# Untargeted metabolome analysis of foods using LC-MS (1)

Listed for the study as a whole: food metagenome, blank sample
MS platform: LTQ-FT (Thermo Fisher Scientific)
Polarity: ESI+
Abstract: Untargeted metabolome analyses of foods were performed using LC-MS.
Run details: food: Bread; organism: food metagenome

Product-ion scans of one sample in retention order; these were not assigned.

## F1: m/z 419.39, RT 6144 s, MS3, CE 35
peak_mz | Intensity
:--- | :---
141.0323 | 5
152.8062 | 4
166.9136 | 16
195.1721 | 3
209.0433 | 4
263.3455 | 6
401.3363 | 5
403.3682 | 100

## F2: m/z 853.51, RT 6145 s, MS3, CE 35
peak_mz | Intensity
:--- | :---
313.2858 | 17
341.5469 | 22
413.1733 | 58
413.8032 | 9
440.4838 | 12
441.4619 | 79
497.5727 | 29
569.4446 | 73
579.5757 | 100
597.4244 | 93
753.5491 | 27

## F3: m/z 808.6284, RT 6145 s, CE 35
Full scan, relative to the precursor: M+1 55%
peak_mz | Intensity
:--- | :---
419.3865 | 5
496.3830 | 100

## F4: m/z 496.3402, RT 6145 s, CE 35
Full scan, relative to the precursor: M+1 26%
peak_mz | Intensity
:--- | :---
183.9663 | 100
185.0584 | 9
478.4251 | 95
479.3944 | 54

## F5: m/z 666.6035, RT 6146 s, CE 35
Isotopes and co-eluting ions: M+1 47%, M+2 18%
peak_mz | Intensity
:--- | :---
318.2263 | 11
327.3487 | 26
328.2874 | 26
341.2588 | 26
353.1880 | 15
383.3556 | 34
384.1876 | 12
407.1910 | 13
409.0326 | 20
413.4023 | 23
465.6597 | 14
493.5989 | 18
517.4650 | 11
550.8691 | 18
554.1030 | 28
559.9506 | 17
571.9268 | 12
599.5958 | 67
605.9414 | 16
612.9544 | 13
616.7108 | 23
617.3487 | 84
630.3801 | 12
634.9901 | 15
647.8850 | 37
648.7075 | 100
649.4716 | 28
650.3839 | 12

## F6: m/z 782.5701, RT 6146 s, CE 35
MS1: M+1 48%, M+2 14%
peak_mz | Intensity
:--- | :---
311.2858 | 4
371.1627 | 8
383.2916 | 17
393.9641 | 18
412.4770 | 5
421.5005 | 7
423.3540 | 28
451.3994 | 25
469.3819 | 43
470.4039 | 8
478.4420 | 14
490.2211 | 9
498.4929 | 8
517.4459 | 12
523.7060 | 9
527.3918 | 7
587.7568 | 6
588.8858 | 6
589.5342 | 6
599.6694 | 16
608.0001 | 5
654.8188 | 15
680.4203 | 11
690.2510 | 41
733.4972 | 6
763.7440 | 100
764.7921 | 33
765.6680 | 9

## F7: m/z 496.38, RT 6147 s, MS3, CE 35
peak_mz | Intensity
:--- | :---
419.4137 | 100
437.3240 | 21
478.5284 | 21

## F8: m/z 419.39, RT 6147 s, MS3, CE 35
peak_mz | Intensity
:--- | :---
167.0407 | 17
275.5168 | 13
403.3661 | 100

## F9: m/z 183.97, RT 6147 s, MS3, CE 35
peak_mz | Intensity
:--- | :---
59.9560 | 5
85.9127 | 100
104.0412 | 4
124.9015 | 40
166.1090 | 8

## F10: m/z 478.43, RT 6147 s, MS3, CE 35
peak_mz | Intensity
:--- | :---
162.9684 | 8
181.1771 | 3
283.5319 | 9
419.3767 | 53
420.3010 | 100
440.5644 | 6

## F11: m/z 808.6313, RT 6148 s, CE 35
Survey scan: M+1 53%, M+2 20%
peak_mz | Intensity
:--- | :---
419.5068 | 6
496.4105 | 100
557.3257 | 4

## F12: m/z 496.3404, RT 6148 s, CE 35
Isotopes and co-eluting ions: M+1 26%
peak_mz | Intensity
:--- | :---
184.0077 | 100
185.0373 | 12
478.4448 | 72
479.4169 | 84

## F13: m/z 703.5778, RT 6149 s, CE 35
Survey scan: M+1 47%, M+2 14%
peak_mz | Intensity
:--- | :---
235.0885 | 4
269.1367 | 5
282.3053 | 7
294.1738 | 5
324.7355 | 6
329.3488 | 7
365.2595 | 4
380.2041 | 5
391.4438 | 7
402.4095 | 10
421.3359 | 9
423.4528 | 8
501.2773 | 5
517.2268 | 5
529.6321 | 6
531.3652 | 14
535.4020 | 4
568.2476 | 15
574.3525 | 8
577.9072 | 9
583.5277 | 6
587.5052 | 6
591.6276 | 20
609.2205 | 6
614.4775 | 19
615.4460 | 60
621.7785 | 16
685.5065 | 100

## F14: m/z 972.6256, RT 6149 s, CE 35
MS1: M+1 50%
peak_mz | Intensity
:--- | :---
327.2997 | 100
407.2190 | 22
472.3743 | 43
497.5226 | 46
516.2644 | 34
518.0388 | 27
648.2123 | 71
660.5047 | 56
674.4396 | 67
689.4977 | 26
715.8730 | 95
717.5775 | 17
758.9128 | 43
774.4164 | 22
808.7866 | 34
810.4957 | 50
823.7309 | 31

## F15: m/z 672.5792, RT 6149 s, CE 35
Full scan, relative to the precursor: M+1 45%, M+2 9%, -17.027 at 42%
peak_mz | Intensity
:--- | :---
287.1490 | 7
372.7695 | 4
381.1902 | 8
383.0748 | 21
385.1931 | 25
403.9971 | 11
419.1270 | 5
461.2521 | 12
463.5073 | 4
467.1545 | 10
491.2239 | 7
513.9529 | 27
522.9841 | 4
543.3439 | 11
551.2224 | 25
553.4809 | 4
567.3103 | 4
573.9802 | 9
591.1816 | 11
594.3060 | 11
600.7794 | 8
604.8170 | 16
623.6040 | 4
636.4551 | 10
637.4330 | 18
640.9854 | 45
654.6053 | 54
655.4039 | 100

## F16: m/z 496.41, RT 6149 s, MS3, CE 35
peak_mz | Intensity
:--- | :---
419.4418 | 100
437.3583 | 21
478.4856 | 21

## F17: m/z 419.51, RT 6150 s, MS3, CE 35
peak_mz | Intensity
:--- | :---
167.0928 | 7
181.1571 | 8
247.3143 | 18
335.2662 | 9
403.1785 | 100

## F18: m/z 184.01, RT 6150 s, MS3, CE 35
peak_mz | Intensity
:--- | :---
59.9178 | 10
85.9444 | 100
110.8900 | 4
124.9251 | 29
166.0521 | 9

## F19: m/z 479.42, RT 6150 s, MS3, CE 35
peak_mz | Intensity
:--- | :---
284.4163 | 5
419.3079 | 7
420.3379 | 100

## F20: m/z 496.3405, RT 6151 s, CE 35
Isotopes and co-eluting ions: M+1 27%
peak_mz | Intensity
:--- | :---
183.9755 | 100
185.0569 | 18
478.4189 | 43
479.4061 | 89

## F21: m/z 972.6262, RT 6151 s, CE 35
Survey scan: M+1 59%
peak_mz | Intensity
:--- | :---
518.8884 | 33
528.3166 | 10
532.8005 | 29
543.8141 | 20
559.4472 | 16
560.3138 | 16
569.2290 | 23
574.7003 | 20
587.4041 | 18
617.5746 | 32
628.4255 | 38
643.5748 | 21
660.5523 | 52
683.6110 | 17
689.5593 | 26
701.4724 | 17
715.3340 | 100
717.0853 | 50
745.3538 | 28
761.3360 | 46
810.0189 | 56
810.6770 | 30
827.6201 | 30
855.8604 | 17
915.1809 | 21
924.0906 | 15
941.1805 | 39
953.8523 | 30

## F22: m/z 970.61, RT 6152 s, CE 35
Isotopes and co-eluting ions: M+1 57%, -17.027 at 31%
peak_mz | Intensity
:--- | :---
313.2324 | 11
354.3268 | 9
552.5427 | 14
627.6616 | 19
628.5292 | 35
645.4661 | 21
646.6047 | 35
655.4977 | 21
657.5684 | 15
658.4246 | 21
659.5142 | 12
660.4418 | 25
661.5664 | 10
687.6003 | 35
688.3080 | 13
689.0423 | 11
713.7069 | 24
714.5219 | 54
715.5266 | 20
758.8715 | 10
793.6125 | 16
807.2587 | 19
808.4230 | 100
848.5959 | 21
881.8535 | 10
934.1942 | 29
952.1718 | 18
952.8184 | 26

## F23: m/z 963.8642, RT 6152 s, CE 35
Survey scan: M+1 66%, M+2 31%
peak_mz | Intensity
:--- | :---
373.3008 | 7
625.5457 | 100
642.7186 | 21
665.4754 | 3
889.8338 | 7

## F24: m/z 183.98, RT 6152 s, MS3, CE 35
peak_mz | Intensity
:--- | :---
59.9616 | 10
70.8928 | 3
86.0014 | 100
124.9496 | 49
165.9792 | 8

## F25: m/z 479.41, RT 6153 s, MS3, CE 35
peak_mz | Intensity
:--- | :---
182.2313 | 5
419.5263 | 23
420.4453 | 100

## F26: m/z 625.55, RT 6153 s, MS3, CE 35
peak_mz | Intensity
:--- | :---
371.3097 | 4
373.3096 | 100
390.9514 | 12
607.7479 | 4

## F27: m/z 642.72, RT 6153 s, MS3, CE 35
peak_mz | Intensity
:--- | :---
191.3938 | 28
395.3464 | 100

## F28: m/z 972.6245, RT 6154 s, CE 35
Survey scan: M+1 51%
peak_mz | Intensity
:--- | :---
486.7689 | 15
497.3995 | 14
521.6481 | 13
575.8333 | 17
642.0417 | 29
647.9746 | 52
661.4687 | 27
687.4461 | 11
700.6392 | 33
715.4620 | 100
716.3849 | 43
717.4539 | 11
745.5431 | 22
808.4785 | 19
810.3570 | 13
826.5427 | 8
854.4588 | 14
909.0359 | 22
911.8400 | 10
936.5169 | 29
953.4234 | 47
954.7214 | 90

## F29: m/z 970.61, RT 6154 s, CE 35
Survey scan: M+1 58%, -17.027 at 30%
peak_mz | Intensity
:--- | :---
274.3227 | 9
353.3011 | 5
381.8249 | 5
405.2284 | 12
563.7526 | 7
565.4634 | 6
597.5496 | 4
615.8355 | 5
628.6976 | 32
646.4440 | 46
647.0491 | 7
657.6312 | 7
659.5042 | 12
660.5213 | 7
686.4636 | 7
687.5010 | 17
689.6969 | 12
713.5299 | 21
714.5057 | 22
715.5588 | 9
796.1104 | 6
808.4524 | 100
809.5796 | 7
851.6382 | 6
854.7067 | 6
895.8080 | 5
910.8796 | 10
952.7036 | 32

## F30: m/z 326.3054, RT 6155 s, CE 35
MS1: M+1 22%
peak_mz | Intensity
:--- | :---
247.2575 | 11
265.2584 | 20
266.1111 | 4
308.3228 | 100

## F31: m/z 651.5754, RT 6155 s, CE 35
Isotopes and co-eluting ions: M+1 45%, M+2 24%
peak_mz | Intensity
:--- | :---
265.0405 | 3
291.2957 | 6
310.8210 | 5
347.2406 | 6
351.3303 | 10
359.3404 | 5
369.2632 | 25
384.8599 | 3
534.2071 | 7
563.4956 | 8
577.7220 | 100
595.0856 | 24
595.7604 | 4
598.3102 | 6
616.3945 | 44
620.0876 | 6
633.5267 | 13
634.4770 | 3

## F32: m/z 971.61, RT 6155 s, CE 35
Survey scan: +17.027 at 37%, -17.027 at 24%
peak_mz | Intensity
:--- | :---
272.0417 | 10
349.3501 | 11
405.0228 | 5
449.6515 | 4
507.5898 | 8
510.3358 | 9
575.2983 | 5
628.8759 | 5
629.5585 | 5
643.5079 | 10
647.7432 | 11
659.5786 | 26
673.7866 | 4
687.8904 | 16
689.6686 | 19
700.4788 | 10
715.3985 | 100
716.3546 | 19
764.6213 | 6
793.8698 | 13
808.2994 | 4
809.6935 | 53
871.7729 | 13
883.1029 | 6
904.1651 | 4
909.7073 | 17
934.8393 | 19
953.8352 | 5

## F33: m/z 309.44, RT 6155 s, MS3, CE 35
peak_mz | Intensity
:--- | :---
90.7980 | 31
94.8874 | 30
97.1216 | 38
106.9394 | 65
109.1205 | 11
119.3075 | 70
121.1649 | 64
122.7473 | 12
124.6494 | 22
133.0318 | 33
135.0577 | 24
137.1634 | 35
137.9886 | 17
139.2620 | 10
141.2155 | 73
143.1852 | 23
147.2785 | 70
148.9694 | 23
151.2143 | 29
164.7608 | 18
167.2364 | 18
175.2590 | 25
193.1001 | 24
220.9982 | 28
227.3574 | 100
235.4352 | 8
247.3423 | 98
265.5060 | 37

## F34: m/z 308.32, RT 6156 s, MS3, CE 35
peak_mz | Intensity
:--- | :---
94.8479 | 38
97.6997 | 17
112.1431 | 44
177.1129 | 63
183.2201 | 17
210.1009 | 100
218.8861 | 14
224.1744 | 17
266.4229 | 45

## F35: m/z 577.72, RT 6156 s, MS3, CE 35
peak_mz | Intensity
:--- | :---
247.4741 | 38
295.3069 | 25
307.2260 | 12
313.5091 | 12
325.2302 | 100
363.7647 | 22
407.4643 | 58
465.8187 | 18
479.6154 | 22
502.1365 | 18
561.6620 | 38

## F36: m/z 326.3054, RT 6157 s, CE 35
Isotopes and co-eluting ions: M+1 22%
peak_mz | Intensity
:--- | :---
247.2530 | 11
265.2575 | 8
308.3378 | 69
309.3492 | 100

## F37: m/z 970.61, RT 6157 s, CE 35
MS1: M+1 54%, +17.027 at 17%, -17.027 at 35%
peak_mz | Intensity
:--- | :---
384.4272 | 4
551.8021 | 11
588.5338 | 13
599.4686 | 8
628.2573 | 8
646.5437 | 63
655.5819 | 14
671.5289 | 9
673.6900 | 7
686.6660 | 14
687.7891 | 43
689.4942 | 27
701.3957 | 21
713.6887 | 59
714.5612 | 9
715.5521 | 21
725.5271 | 16
743.1918 | 19
755.2852 | 9
764.4915 | 10
807.5451 | 47
808.6254 | 100
809.7776 | 24
882.2828 | 7
912.7943 | 32
933.7203 | 14
952.5728 | 38

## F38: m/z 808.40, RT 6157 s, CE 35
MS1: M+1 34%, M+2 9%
peak_mz | Intensity
:--- | :---
383.3572 | 4
419.3716 | 6
437.2114 | 6
469.2595 | 6
496.4819 | 100
515.4464 | 18
557.3269 | 56
731.1813 | 4

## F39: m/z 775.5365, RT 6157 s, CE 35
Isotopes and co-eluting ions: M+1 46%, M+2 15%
peak_mz | Intensity
:--- | :---
595.4921 | 5
611.4272 | 5
613.6496 | 100
721.5975 | 4
757.2109 | 6
757.8758 | 4

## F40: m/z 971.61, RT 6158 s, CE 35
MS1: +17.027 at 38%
peak_mz | Intensity
:--- | :---
445.0472 | 3
589.9722 | 14
628.8751 | 5
645.4496 | 6
647.2534 | 21
658.6738 | 4
659.4792 | 10
672.9307 | 4
688.1503 | 18
715.5403 | 100
716.4355 | 12
756.8727 | 6
808.3455 | 14
809.5150 | 33
832.8563 | 6
855.7996 | 9
893.5115 | 6
912.1713 | 10
925.6719 | 8
927.6934 | 3

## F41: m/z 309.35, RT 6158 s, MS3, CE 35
peak_mz | Intensity
:--- | :---
86.3282 | 9
90.8950 | 4
94.8673 | 5
96.7236 | 14
98.9695 | 24
108.7959 | 6
110.8509 | 10
121.1697 | 9
123.0608 | 45
125.1059 | 8
134.9128 | 39
139.2089 | 5
142.8887 | 7
152.7026 | 8
161.1173 | 7
163.1704 | 9
165.0949 | 14
171.3695 | 11
175.0315 | 11
178.8314 | 14
189.4872 | 9
213.3295 | 19
217.1856 | 10
227.1677 | 6
245.3060 | 9
247.1193 | 100
291.2034 | 19

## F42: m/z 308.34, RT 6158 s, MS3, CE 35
peak_mz | Intensity
:--- | :---
91.1775 | 69
94.9027 | 22
97.2096 | 32
98.2462 | 33
107.2063 | 34
108.9201 | 35
111.9281 | 41
126.2206 | 93
129.1883 | 49
131.2137 | 47
132.7643 | 72
167.9840 | 52
208.2897 | 49
210.1753 | 100
224.1517 | 82
247.4753 | 35
264.3962 | 45
266.2836 | 66
291.4756 | 51

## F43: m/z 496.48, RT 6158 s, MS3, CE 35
peak_mz | Intensity
:--- | :---
419.4285 | 100
437.3556 | 18
478.5172 | 23

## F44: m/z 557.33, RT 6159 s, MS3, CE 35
peak_mz | Intensity
:--- | :---
213.1230 | 4
341.3130 | 16
383.3922 | 100
437.3035 | 88
455.3453 | 5
497.1594 | 48

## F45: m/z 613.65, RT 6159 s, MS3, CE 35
peak_mz | Intensity
:--- | :---
180.0990 | 39
315.1584 | 13
327.3793 | 27
337.2212 | 16
339.1718 | 44
351.5753 | 50
369.4887 | 18
379.4135 | 23
383.3095 | 36
405.1036 | 56
405.8797 | 17
427.6914 | 23
435.4630 | 23
451.4901 | 15
453.6749 | 19
465.6241 | 23
466.4752 | 68
487.5447 | 16
503.6782 | 71
517.2109 | 39
531.5218 | 61
539.7522 | 69
543.4954 | 47
553.4094 | 27
557.6391 | 56
559.3601 | 32
577.7126 | 14
595.6542 | 100

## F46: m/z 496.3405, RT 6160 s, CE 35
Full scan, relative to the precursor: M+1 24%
peak_mz | Intensity
:--- | :---
183.9728 | 82
478.3979 | 100

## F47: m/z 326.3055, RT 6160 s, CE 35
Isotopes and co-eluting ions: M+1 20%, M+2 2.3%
peak_mz | Intensity
:--- | :---
148.9846 | 3
191.0721 | 3
242.2238 | 3
247.2002 | 25
265.2582 | 17
308.3444 | 100

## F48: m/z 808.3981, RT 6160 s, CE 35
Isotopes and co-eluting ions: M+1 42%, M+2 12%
peak_mz | Intensity
:--- | :---
383.4503 | 6
419.4532 | 7
437.3658 | 5
469.3411 | 9
496.4294 | 98
497.3468 | 4
515.3911 | 22
557.3410 | 100
731.2363 | 6

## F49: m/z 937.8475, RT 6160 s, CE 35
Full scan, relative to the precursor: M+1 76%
peak_mz | Intensity
:--- | :---
373.3560 | 7
429.3901 | 4
625.4697 | 100
642.8070 | 21
665.6600 | 3
775.6738 | 3
863.8248 | 11

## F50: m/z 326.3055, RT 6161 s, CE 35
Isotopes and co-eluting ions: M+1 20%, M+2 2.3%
peak_mz | Intensity
:--- | :---
106.9367 | 4
109.0650 | 4
111.0770 | 12
115.0351 | 7
120.9362 | 18
123.9617 | 3
136.8828 | 12
158.1002 | 10
168.9324 | 7
172.8949 | 12
174.9099 | 11
177.1608 | 10
183.0075 | 12
186.1356 | 13
190.8531 | 6
192.1936 | 10
206.8886 | 6
213.0696 | 3
214.1424 | 14
220.9510 | 5
227.2748 | 18
229.1110 | 5
233.0612 | 4
248.2963 | 100
249.2566 | 26
250.9669 | 8
291.2339 | 3
294.9910 | 11

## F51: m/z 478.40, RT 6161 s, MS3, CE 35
peak_mz | Intensity
:--- | :---
419.3287 | 100
